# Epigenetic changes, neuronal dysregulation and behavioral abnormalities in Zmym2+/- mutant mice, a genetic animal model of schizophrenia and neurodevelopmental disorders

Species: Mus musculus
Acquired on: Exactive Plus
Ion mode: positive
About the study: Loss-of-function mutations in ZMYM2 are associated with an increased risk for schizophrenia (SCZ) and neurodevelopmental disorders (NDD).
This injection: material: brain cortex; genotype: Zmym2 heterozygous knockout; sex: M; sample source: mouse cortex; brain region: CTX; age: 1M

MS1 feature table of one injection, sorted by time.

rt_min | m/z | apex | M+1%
8.74 | 381.299 | 1.3e5 | -
8.74 | 469.426 | 1.2e5 | -
8.74 | 552.535 | 3.6e5 | -
8.74 | 891.542 | 2.4e5 | -
8.74 | 768.596 | 2.2e5 | -
8.74 | 439.379 | 8.9e4 | -
8.75 | 317.325 | 4.1e5 | -
8.75 | 806.060 | 3.3e5 | -
8.75 | 269.248 | 1.3e5 | -
8.75 | 774.531 | 5.1e5 | -
8.76 | 386.762 | 6.5e5 | 78
8.79 | 242.525 | 7.4e5 | -
8.79 | 241.578 | 3.9e5 | -
8.81 | 735.466 | 7.1e5 | -
8.82 | 720.553 | 5.4e5 | -
8.83 | 538.539 | 3.0e5 | -
8.83 | 910.550 | 5.6e5 | -
8.83 | 744.080 | 5.2e5 | -
8.84 | 403.233 | 5.5e5 | -
8.84 | 794.627 | 4.7e5 | -
8.84 | 245.370 | 2.3e5 | -
8.85 | 889.570 | 5.3e5 | -
8.85 | 558.509 | 3.3e5 | -
8.87 | 537.536 | 5.8e5 | -
8.87 | 706.574 | 4.9e5 | -
8.87 | 330.337 | 2.6e5 | -
8.88 | 607.509 | 4.1e5 | -
8.88 | 730.620 | 3.9e5 | -
8.88 | 338.342 | 3.4e5 | -
8.88 | 313.274 | 5.1e5 | -
8.89 | 759.073 | 4.9e5 | -
8.89 | 331.285 | 2.6e5 | -
8.89 | 400.272 | 3.2e5 | -
8.90 | 317.325 | 2.8e5 | -
8.90 | 850.558 | 7.5e5 | -
8.92 | 745.593 | 6.1e5 | -
8.92 | 799.545 | 6.1e5 | -
8.94 | 220.167 | 4.6e5 | -
8.95 | 740.519 | 5.4e5 | -
8.95 | 625.633 | 5.2e5 | -
8.97 | 759.574 | 3.0e5 | -
8.98 | 868.546 | 2.5e5 | -
8.98 | 833.589 | 5.6e5 | -
8.98 | 577.519 | 3.8e5 | -
8.98 | 604.507 | 3.6e5 | 63
8.99 | 822.603 | 4.7e5 | -
8.99 | 816.591 | 3.4e5 | -
8.99 | 624.605 | 3.4e5 | -
8.99 | 776.615 | 4.7e5 | -
8.99 | 753.590 | 4.6e5 | -
8.99 | 859.529 | 3.9e5 | -
8.99 | 767.541 | 2.7e5 | -
9.00 | 339.289 | 2.0e5 | -
9.00 | 799.545 | 6.0e5 | 62
9.00 | 584.526 | 4.6e5 | -
9.00 | 757.555 | 4.0e5 | -
9.00 | 823.604 | 2.8e5 | -
9.00 | 806.570 | 7.1e5 | -
9.00 | 842.571 | 3.8e5 | -
9.02 | 830.507 | 6.2e5 | -
9.02 | 798.600 | 6.0e5 | -
9.03 | 828.613 | 3.7e5 | -
9.03 | 537.536 | 3.4e5 | -
9.03 | 449.154 | 3.3e5 | -
9.03 | 835.688 | 7.6e5 | -
9.03 | 793.481 | 6.7e5 | -
9.03 | 585.529 | 1.6e5 | -
9.04 | 441.298 | 2.2e5 | -
9.04 | 872.557 | 2.4e5 | -
9.04 | 835.669 | 6.2e5 | -
9.04 | 892.655 | 4.8e5 | -
9.05 | 831.510 | 3.0e5 | -
9.05 | 700.573 | 1.9e5 | -
9.05 | 844.654 | 4.4e5 | -
9.05 | 812.029 | 4.4e5 | -
9.05 | 364.257 | 2.4e5 | -
9.05 | 330.337 | 1.7e5 | -
9.06 | 331.285 | 2.7e5 | -
9.06 | 787.544 | 4.7e5 | -
9.06 | 817.545 | 2.6e5 | -
9.07 | 766.538 | 7.7e5 | 69
9.07 | 772.525 | 6.0e5 | 73
9.08 | 820.586 | 5.3e5 | -
9.08 | 742.574 | 5.0e5 | -
9.08 | 569.571 | 4.5e5 | -
9.08 | 369.352 | 3.4e5 | -
9.09 | 800.559 | 3.6e5 | -
9.10 | 821.591 | 6.2e5 | -
9.10 | 568.567 | 7.5e5 | -
9.10 | 868.654 | 7.4e5 | 46
9.11 | 728.552 | 3.9e5 | -
9.11 | 735.660 | 3.3e5 | -
9.11 | 770.605 | 2.2e5 | -
9.11 | 788.028 | 5.0e5 | -
9.12 | 252.046 | 1.2e5 | -
9.12 | 822.092 | 5.1e5 | -
9.12 | 808.549 | 2.8e5 | -
9.12 | 750.592 | 2.0e5 | -
9.13 | 848.557 | 6.0e5 | 57
9.13 | 420.333 | 5.6e5 | -
9.13 | 806.505 | 5.1e5 | -
9.13 | 833.084 | 2.8e5 | -
9.14 | 610.541 | 7.3e5 | 43
9.14 | 574.556 | 4.3e5 | -
9.14 | 310.238 | 1.6e5 | -
9.14 | 424.778 | 2.9e5 | -
9.14 | 331.285 | 2.4e5 | -
9.14 | 822.557 | 2.0e5 | -
9.15 | 767.540 | 1.7e5 | -
9.15 | 313.274 | 4.3e5 | 25
9.15 | 733.558 | 3.7e5 | -
9.15 | 655.470 | 2.4e5 | -
9.15 | 807.509 | 2.3e5 | -
9.15 | 341.306 | 2.1e5 | -
9.15 | 531.408 | 2.0e5 | -
9.15 | 284.295 | 1.5e5 | -
9.15 | 686.560 | 1.2e5 | -
9.16 | 850.559 | 2.3e5 | -
9.16 | 773.529 | 2.1e5 | -
9.16 | 818.606 | 1.6e5 | -
9.16 | 355.321 | 1.5e5 | -
9.16 | 439.379 | 1.3e5 | -
9.16 | 655.337 | 1.2e5 | -
9.16 | 648.556 | 4.0e5 | 56
9.16 | 820.585 | 2.7e5 | -
9.16 | 882.600 | 2.3e5 | -
9.16 | 442.302 | 1.2e5 | -
9.16 | 381.298 | 1.2e5 | -
9.16 | 816.547 | 4.9e5 | 47
9.16 | 798.542 | 3.6e5 | -
9.16 | 450.358 | 3.3e5 | 47
9.16 | 716.604 | 2.2e5 | -
9.16 | 805.582 | 2.2e5 | -
9.16 | 614.550 | 1.8e5 | -
9.16 | 810.726 | 1.7e5 | -
9.16 | 549.544 | 1.3e5 | -
9.16 | 656.474 | 1.3e5 | -
9.16 | 332.316 | 1.2e5 | -
9.16 | 458.348 | 1.0e5 | -
9.17 | 917.560 | 7.4e5 | 53
9.17 | 732.556 | 5.9e5 | -
9.17 | 587.550 | 3.0e5 | 51
9.17 | 778.567 | 2.9e5 | 56
9.17 | 738.624 | 2.4e5 | -
9.17 | 555.535 | 2.4e5 | -
9.17 | 447.347 | 2.1e5 | -
9.17 | 755.544 | 2.0e5 | -
9.17 | 597.613 | 1.8e5 | -
9.17 | 615.496 | 1.7e5 | -
9.17 | 881.559 | 1.2e5 | -
9.17 | 612.592 | 1.2e5 | -
9.17 | 434.275 | 1.0e5 | -
9.17 | 470.385 | 9.5e4 | -
9.17 | 279.159 | 9.0e4 | -
9.17 | 441.298 | 4.0e5 | -
9.17 | 756.553 | 3.3e5 | 45
9.17 | 864.575 | 3.1e5 | 74
9.17 | 858.526 | 2.9e5 | -
9.17 | 825.621 | 2.5e5 | -
9.17 | 893.561 | 2.0e5 | -
9.17 | 880.507 | 1.9e5 | -
9.17 | 353.266 | 1.8e5 | -
9.17 | 359.316 | 1.5e5 | -
9.17 | 758.571 | 1.5e5 | -
9.17 | 256.264 | 9.3e4 | -
9.18 | 844.585 | 3.8e5 | 76
9.18 | 537.536 | 2.9e5 | 45
9.18 | 739.627 | 2.0e5 | -
9.18 | 394.295 | 1.8e5 | -
9.18 | 404.237 | 1.7e5 | -
9.18 | 304.285 | 1.6e5 | -
9.18 | 399.251 | 1.4e5 | -
9.18 | 484.400 | 1.3e5 | -
9.18 | 514.411 | 9.3e4 | -
9.18 | 774.642 | 4.9e5 | 51
9.18 | 596.610 | 4.2e5 | -
9.18 | 797.630 | 3.3e5 | -
9.18 | 580.567 | 3.0e5 | 50
9.18 | 728.553 | 1.9e5 | -
9.18 | 339.346 | 1.7e5 | -
9.18 | 383.316 | 1.0e5 | -
9.19 | 684.556 | 6.2e5 | 48
9.19 | 859.528 | 1.6e5 | -
9.19 | 605.551 | 5.3e5 | 45
9.19 | 824.617 | 4.8e5 | -
9.19 | 767.576 | 1.4e5 | -
9.19 | 329.160 | 1.1e5 | -
9.19 | 413.267 | 9.4e4 | -
9.20 | 834.524 | 4.1e5 | 48
9.20 | 553.460 | 6.6e5 | 36
9.20 | 589.532 | 1.7e5 | -
9.21 | 852.570 | 3.9e5 | -
9.21 | 798.095 | 2.0e5 | -
9.21 | 828.506 | 2.0e5 | -
9.21 | 870.563 | 4.8e5 | -
9.21 | 531.478 | 4.7e5 | 52
9.21 | 419.352 | 6.2e5 | 30
9.21 | 888.629 | 2.4e5 | -
9.22 | 400.778 | 4.7e5 | -
9.22 | 561.525 | 2.2e5 | -
